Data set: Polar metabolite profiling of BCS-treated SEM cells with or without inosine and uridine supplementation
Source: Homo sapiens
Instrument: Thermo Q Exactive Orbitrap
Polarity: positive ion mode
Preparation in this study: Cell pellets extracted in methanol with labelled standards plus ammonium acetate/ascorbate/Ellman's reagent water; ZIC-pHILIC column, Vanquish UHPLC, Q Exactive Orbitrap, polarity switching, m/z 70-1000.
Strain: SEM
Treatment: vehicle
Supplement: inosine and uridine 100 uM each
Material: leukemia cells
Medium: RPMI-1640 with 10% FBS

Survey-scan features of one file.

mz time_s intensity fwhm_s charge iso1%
432.280 787 3.6e4 41 - -
227.128 787 3.5e4 66 - -
492.182 787 3.3e4 6 - -
238.090 787 3.0e4 34 - -
73.902 787 2.9e4 5 - -
286.055 789 2.0e5 12 1 15
464.008 789 1.7e5 16 - -
388.022 789 1.1e5 16 - -
385.072 789 6.6e4 12 - -
993.505 789 5.5e4 31 - -
687.108 789 4.3e4 8 - -
166.050 789 4.2e4 16 - -
752.513 789 3.5e4 31 - -
712.077 789 3.3e4 11 - -
391.035 789 3.1e4 10 - -
366.040 790 3.4e5 16 1 13
425.140 790 6.4e4 11 - -
344.036 790 5.0e4 11 - -
240.050 790 4.3e4 13 - -
322.057 790 4.1e4 10 - -
443.304 790 3.7e4 67 - -
447.347 790 3.7e4 61 - -
502.243 790 3.0e4 11 - -
121.028 790 3.0e4 10 - -
344.041 791 4.5e4 10 - -
340.348 791 3.1e4 39 - -
133.101 791 3.0e4 24 - -
97.991 792 3.6e4 67 - -
503.064 792 3.2e4 17 - -
463.071 792 3.0e4 12 - -
422.036 793 3.5e4 11 - -
277.179 793 3.4e4 28 - -
247.184 793 3.0e4 21 - -
714.642 795 1.2e5 33 - -
459.074 795 4.1e4 70 - -
188.176 796 5.9e5 138 - -
114.066 797 3.2e4 22 - -
659.902 797 3.1e4 12 - -
614.483 797 3.0e4 36 - -
789.618 797 2.9e4 6 - -
714.809 798 1.0e5 19 - -
249.108 798 5.4e4 7 - -
258.110 798 3.8e4 11 - -
348.056 800 3.2e4 11 - -
280.100 800 3.0e4 21 - -
240.152 800 2.9e4 22 - -
779.609 801 6.1e4 21 - -
250.178 801 5.0e4 80 - -
227.128 801 3.0e4 5 - -
779.700 802 5.5e4 18 - -
189.179 803 7.5e4 121 - -
779.518 803 6.3e4 19 - -
468.389 803 3.1e4 63 - -
396.199 803 3.0e4 19 - -
621.067 804 4.7e4 12 - -
714.892 806 1.1e5 27 - -
191.077 806 3.7e4 18 - -
706.511 806 3.2e4 10 - -
404.308 806 3.0e4 11 - -
177.109 807 1.0e5 22 - -
136.100 807 8.7e4 23 - -
84.081 807 7.3e4 22 - -
154.130 807 5.5e4 19 - -
714.391 807 4.4e4 15 - -
169.095 807 4.2e4 19 - -
617.696 807 3.7e4 17 - -
186.149 808 3.4e4 65 - -
165.082 808 3.0e4 13 - -
154.124 809 1.6e5 22 - -
90.095 809 8.6e4 24 - -
157.074 809 3.5e4 92 - -
254.211 809 2.9e4 38 - -
199.091 810 7.5e4 22 - -
710.648 810 3.6e4 11 - -
165.081 810 3.3e4 39 - -
163.050 810 2.9e4 38 - -
714.475 812 7.9e4 9 2 79
266.172 812 6.7e4 107 - -
163.148 812 3.3e4 30 - -
164.930 812 3.1e4 18 - -
254.108 812 2.9e4 34 - -
714.726 813 1.1e5 34 - -
714.558 813 9.7e4 38 - -
164.085 814 1.7e5 122 - -
261.121 814 3.7e4 35 - -
618.323 814 3.5e4 21 - -
137.096 814 3.4e4 18 - -
118.082 814 3.3e4 50 - -
659.670 814 3.2e4 11 - -
219.057 814 2.9e4 13 - -
89.071 814 2.9e4 32 - -
621.067 815 4.5e4 15 - -
182.081 818 2.9e4 11 - -
828.590 819 5.1e4 17 - -
183.965 819 4.8e4 46 - -
172.170 820 2.9e4 18 - -
249.108 821 3.3e4 9 - -
169.033 821 3.1e4 33 - -
331.029 821 3.0e4 10 - -
96.044 824 3.3e4 55 - -
366.066 825 3.9e5 21 1 16
371.021 825 2.1e5 19 1 15
393.003 825 6.4e4 24 - -
193.122 825 3.8e4 38 - -
404.308 825 3.0e4 11 - -
401.032 826 5.3e4 25 - -
281.029 826 4.9e4 23 - -
196.980 826 3.4e4 12 - -
386.996 826 3.4e4 18 - -
120.972 826 3.2e4 18 - -
349.040 827 1.2e5 19 - -
712.150 827 5.2e4 7 - -
533.388 827 3.4e4 75 - -
560.109 829 5.2e4 20 - -
779.609 829 4.8e4 7 - -
418.961 829 3.4e4 15 - -
447.346 829 3.0e4 13 - -
242.211 830 3.4e4 13 - -
93.021 830 3.2e4 35 - -
119.085 831 1.9e5 16 - -
710.363 831 1.1e5 29 - -
213.123 831 3.0e4 28 - -
222.149 832 3.4e4 32 - -
179.107 833 3.1e4 8 - -
181.122 833 3.0e4 18 - -
430.000 833 3.0e4 19 - -
70.065 835 2.3e5 8 - -
175.059 835 1.6e5 10 - -
621.067 835 7.3e4 16 - -
185.062 835 3.9e4 6 - -
118.065 835 3.8e4 253 - -
175.139 835 3.7e4 10 - -
291.252 835 3.5e4 16 - -
396.199 835 3.1e4 36 - -
239.128 835 2.9e4 16 - -
312.126 835 2.9e4 24 - -
118.091 836 4.2e4 48 - -
383.217 836 3.4e4 17 - -
141.091 836 3.4e4 11 - -
665.465 836 3.3e4 23 - -
175.109 837 2.1e5 26 - -
175.131 837 9.0e4 31 - -
476.306 837 3.5e4 75 - -
176.055 837 3.2e4 33 - -
353.324 837 3.1e4 42 - -
175.111 838 4.0e5 24 - -
175.129 838 1.6e5 24 - -
185.118 838 1.3e5 13 - -
308.279 838 3.3e4 37 - -
196.126 838 2.9e4 16 - -
130.097 839 4.3e5 31 - -
70.065 839 2.6e5 5 - -
621.318 839 1.6e5 39 2 38
714.892 839 1.1e5 6 - -
185.194 839 6.6e4 16 - -
779.609 839 6.0e4 8 - -
186.134 839 4.3e4 28 - -
206.067 839 3.4e4 50 - -
114.066 839 2.9e4 11 - -
197.101 841 3.9e5 26 - -
621.442 841 1.6e5 65 - -
185.136 841 1.1e5 10 - -
828.591 841 1.1e5 7 - -
219.109 841 5.3e4 22 - -
74.024 841 5.0e4 28 - -
122.084 841 4.6e4 30 - -
181.122 841 3.8e4 79 - -
161.165 841 3.4e4 10 - -
163.148 841 3.1e4 10 - -
158.092 842 5.3e5 30 1 8
253.096 842 9.9e4 20 - -
179.091 842 5.6e4 20 - -
142.948 842 4.9e4 80 - -
305.268 842 4.0e4 115 - -
87.079 842 3.5e4 29 - -
250.988 842 3.5e4 8 - -
240.152 842 3.2e4 57 - -
175.127 843 3.4e5 30 - -
138.105 843 1.4e5 33 - -
167.104 843 1.3e5 30 - -
157.108 843 9.3e4 26 - -
229.091 843 6.2e4 30 - -
73.063 843 5.2e4 32 - -
705.937 843 4.2e4 8 - -
706.367 843 4.1e4 10 - -
254.211 843 3.7e4 5 - -
614.482 843 3.4e4 25 - -
184.130 844 2.9e5 30 - -
219.083 844 1.9e5 22 - -
207.109 844 1.5e5 22 - -
187.131 844 8.3e4 25 - -
993.705 844 7.4e4 26 - -
386.206 844 4.0e4 13 - -
351.937 844 3.7e4 33 - -
213.075 844 3.2e4 16 - -
75.075 845 1.0e5 30 - -
993.905 845 5.3e4 34 - -
175.104 845 5.0e4 32 - -
295.068 845 4.9e4 28 - -
227.175 845 4.7e4 10 - -
